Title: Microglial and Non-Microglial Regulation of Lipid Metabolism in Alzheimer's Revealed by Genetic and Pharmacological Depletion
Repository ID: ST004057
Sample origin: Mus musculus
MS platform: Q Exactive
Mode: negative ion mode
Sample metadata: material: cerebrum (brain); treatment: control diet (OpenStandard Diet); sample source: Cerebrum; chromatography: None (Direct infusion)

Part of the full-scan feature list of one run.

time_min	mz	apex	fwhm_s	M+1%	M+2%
1.79	808.511	1.8e4	8	72	-
1.79	643.552	1.8e4	3	-	-
1.79	676.439	1.8e4	3	-	-
1.79	959.420	1.8e4	4	-	-
1.79	996.970	1.8e4	4	-	-
1.79	844.559	1.8e4	3	44	-
1.79	588.678	1.7e4	3	-	-
1.79	764.521	1.7e4	4	-	-
1.79	909.422	1.7e4	7	-	-
1.79	743.456	1.7e4	4	62	-
1.79	926.424	1.7e4	3	-	-
1.79	587.344	1.7e4	3	-	-
1.79	904.615	1.7e4	3	49	-
1.79	940.826	1.7e4	4	-	-
1.79	590.675	1.6e4	3	-	-
1.79	567.533	1.6e4	4	-	-
1.79	728.558	1.6e4	3	-	-
1.79	627.450	1.6e4	4	-	-
1.79	802.513	1.6e4	3	-	-
1.79	807.931	1.6e4	4	-	-
1.79	742.536	1.6e4	3	-	-
1.79	907.924	1.5e4	4	-	-
1.79	806.543	1.5e4	4	-	-
1.79	656.443	1.5e4	6	84	-
1.79	797.529	1.5e4	4	-	-
1.79	700.937	1.5e4	4	-	-
1.79	802.558	1.5e4	4	-	-
1.79	571.310	1.5e4	3	-	-
1.79	758.531	1.5e4	7	-	-
1.79	681.471	1.5e4	3	-	-
1.79	868.947	1.4e4	7	-	-
1.79	716.520	1.4e4	3	-	-
1.79	900.923	1.4e4	4	-	-
1.79	739.378	1.4e4	4	-	-
1.79	828.513	1.4e4	4	-	-
1.79	862.651	1.4e4	8	-	-
1.79	644.957	1.4e4	8	-	-
1.79	694.953	1.4e4	7	-	-
1.79	892.530	1.4e4	4	-	-
1.79	600.254	1.3e4	3	-	-
1.79	800.931	1.3e4	4	-	-
1.79	750.498	1.3e4	4	-	-
1.79	585.471	1.3e4	3	-	-
1.79	566.951	1.3e4	7	-	-
1.79	875.429	1.3e4	3	-	-
1.79	768.954	1.3e4	3	-	-
1.79	736.437	1.2e4	3	-	-
1.79	892.425	1.2e4	7	-	-
1.79	850.927	1.2e4	7	-	-
1.79	735.474	1.2e4	4	-	-
1.79	600.703	1.2e4	5	-	-
1.79	867.928	1.2e4	3	-	-
1.79	795.441	1.2e4	3	-	-
1.79	887.475	1.2e4	8	-	-
1.79	580.646	1.2e4	9	-	-
1.79	982.839	1.2e4	3	-	-
1.79	586.494	1.2e4	3	-	-
1.79	896.978	1.2e4	4	-	-
1.79	785.550	1.2e4	3	-	-
1.79	992.416	1.1e4	10	-	-
1.79	650.400	1.1e4	5	-	-
1.79	842.433	1.1e4	7	-	-
1.79	699.492	1.1e4	4	-	-
1.79	723.494	1.1e4	10	-	-
1.79	933.920	1.1e4	3	-	-
1.79	719.397	1.1e4	4	-	-
1.79	724.483	1.1e4	7	97	-
1.79	818.528	1.0e4	7	-	-
1.79	832.604	1.0e4	5	-	-
1.79	754.572	1.0e4	4	-	-
1.79	860.589	1.0e4	3	-	-
1.79	833.927	1.0e4	6	-	-
1.79	736.390	1.0e4	4	-	-
1.79	681.957	1.0e4	3	-	-
1.79	602.507	9.8e3	8	-	-
1.79	747.475	9.8e3	11	109	-
1.79	608.736	9.8e3	8	-	-
1.79	841.531	9.5e3	4	-	-
1.79	629.351	8.9e3	7	-	-
1.79	726.499	8.9e3	4	-	-
1.79	957.785	8.6e3	6	-	-
1.79	737.591	8.1e3	10	-	-
1.79	880.941	8.1e3	5	-	-
1.79	721.500	7.3e3	5	-	-
1.80	750.933	2.3e4	3	-	-
1.80	983.809	2.3e4	4	65	-
1.80	726.541	2.2e4	4	-	-
1.80	822.575	2.0e4	4	65	-
1.80	974.918	1.9e4	7	73	-
1.80	821.513	1.8e4	4	94	-
1.80	770.950	1.7e4	3	-	-
1.80	765.565	1.7e4	3	-	-
1.80	708.944	1.6e4	4	-	-
1.80	770.525	1.6e4	3	64	-
1.80	934.940	1.6e4	7	-	-
1.80	769.499	1.6e4	5	67	-
1.80	749.491	1.6e4	7	-	-
1.80	765.524	1.5e4	3	-	-
1.80	710.372	1.5e4	3	-	-
1.80	722.511	1.5e4	4	-	-
1.80	852.572	1.5e4	14	-	-
1.80	844.640	1.4e4	3	-	-
1.80	653.461	1.4e4	4	-	-
1.80	809.429	1.4e4	4	-	-
1.80	767.935	1.4e4	8	-	-
1.80	814.558	1.4e4	4	-	-
1.80	872.838	1.3e4	3	-	-
1.80	692.444	1.2e4	8	-	-
1.80	567.460	1.2e4	4	-	-
1.80	738.958	1.2e4	4	-	-
1.80	721.519	1.2e4	3	-	-
1.80	836.575	1.1e4	7	-	-
1.80	940.922	1.1e4	8	-	-
1.80	615.335	1.1e4	3	-	-
1.80	741.379	1.0e4	2	-	-
1.80	777.561	1.0e4	8	-	-
1.80	773.490	9.2e3	7	-	-
1.80	779.560	9.1e3	3	-	-
1.80	642.427	9.1e3	7	-	-
1.80	598.494	8.6e3	4	-	-
1.80	617.353	8.5e3	7	-	-
1.80	603.424	8.4e3	4	-	-
1.80	570.963	7.9e3	10	-	-
1.80	776.880	7.3e3	12	-	-
1.80	964.865	6.7e3	3	-	-
1.81	962.970	1.7e4	4	-	-
1.81	573.289	1.4e4	4	-	-
1.81	659.401	1.2e4	7	-	-
1.81	631.370	1.1e4	7	-	-
1.81	974.827	9.9e3	4	-	-
1.81	812.578	9.4e3	8	-	-
1.81	623.465	8.3e3	7	-	-
1.81	703.427	7.1e3	12	-	-
1.81	909.868	6.4e3	7	-	-
1.81	910.935	1.6e4	12	-	-
1.81	759.433	1.2e4	7	-	-
1.84	822.925	5.6e3	8	-	-
1.84	604.965	4.6e3	8	-	-
1.85	778.557	2.1e4	4	-	-
1.85	876.427	1.9e4	9	-	-
1.85	626.443	1.5e4	4	-	-
1.85	862.605	1.4e4	3	-	-
1.85	598.706	1.2e4	9	-	-
1.85	723.514	9.6e3	4	-	-
1.85	582.643	8.3e3	4	-	-
1.85	752.012	7.7e3	7	-	-
1.85	785.550	7.4e3	4	-	-
1.85	983.916	7.3e3	4	-	-
1.85	728.902	6.6e3	8	-	-
1.85	706.937	6.2e3	2	-	-
1.85	572.614	6.2e3	5	-	-
1.86	857.928	2.2e4	7	-	-
1.86	708.934	2.2e4	6	-	-
1.86	859.930	1.8e4	3	-	-
1.86	909.926	1.8e4	3	-	-
1.86	990.920	1.6e4	7	-	-
1.86	834.619	1.6e4	3	-	-
1.86	834.560	1.3e4	4	-	-
1.86	886.603	1.3e4	4	-	-
1.86	734.939	1.2e4	4	-	-
1.86	736.483	1.2e4	5	-	-
1.86	586.329	1.1e4	4	-	-
1.86	775.436	1.0e4	10	-	-
1.86	826.556	1.0e4	7	-	-
1.86	592.450	9.8e3	4	-	-
1.86	856.507	9.8e3	6	-	-
1.86	783.929	9.7e3	11	76	-
1.86	620.416	9.3e3	11	-	-
1.86	804.952	8.7e3	7	-	-
1.86	760.984	8.6e3	7	-	-
1.86	798.534	8.6e3	5	-	-
1.86	868.560	8.1e3	3	-	-
1.86	942.865	7.7e3	13	-	-
1.86	860.635	7.6e3	4	-	-
1.86	902.950	7.5e3	11	-	-
1.86	729.439	7.1e3	4	-	-
1.86	628.909	6.5e3	7	-	-
1.86	645.385	6.3e3	4	-	-
1.87	551.953	9.9e3	6	-	-
1.87	958.422	8.4e3	4	-	-
1.87	876.873	7.0e3	14	-	-
1.88	826.877	1.1e4	5	-	-
1.88	559.455	1.1e4	11	-	-
1.88	678.462	7.4e3	6	-	-
1.88	809.875	6.1e3	10	-	-
1.91	959.864	6.4e3	3	-	-
1.91	807.533	5.6e3	4	-	-
1.91	916.852	3.9e3	5	-	-
1.92	875.429	7.3e3	4	-	-
1.92	906.924	4.8e3	3	-	-
1.92	721.518	4.7e3	3	-	-
1.92	860.589	4.6e3	2	-	-
1.92	615.521	3.7e3	7	-	-
1.93	841.498	4.1e3	5	-	-
1.93	943.927	3.8e3	5	-	-
1.93	952.946	3.8e3	3	-	-
1.94	864.567	6.1e3	3	-	-
1.94	726.883	5.4e3	4	-	-
1.94	759.977	5.0e3	4	-	-
1.94	723.476	4.3e3	6	-	-
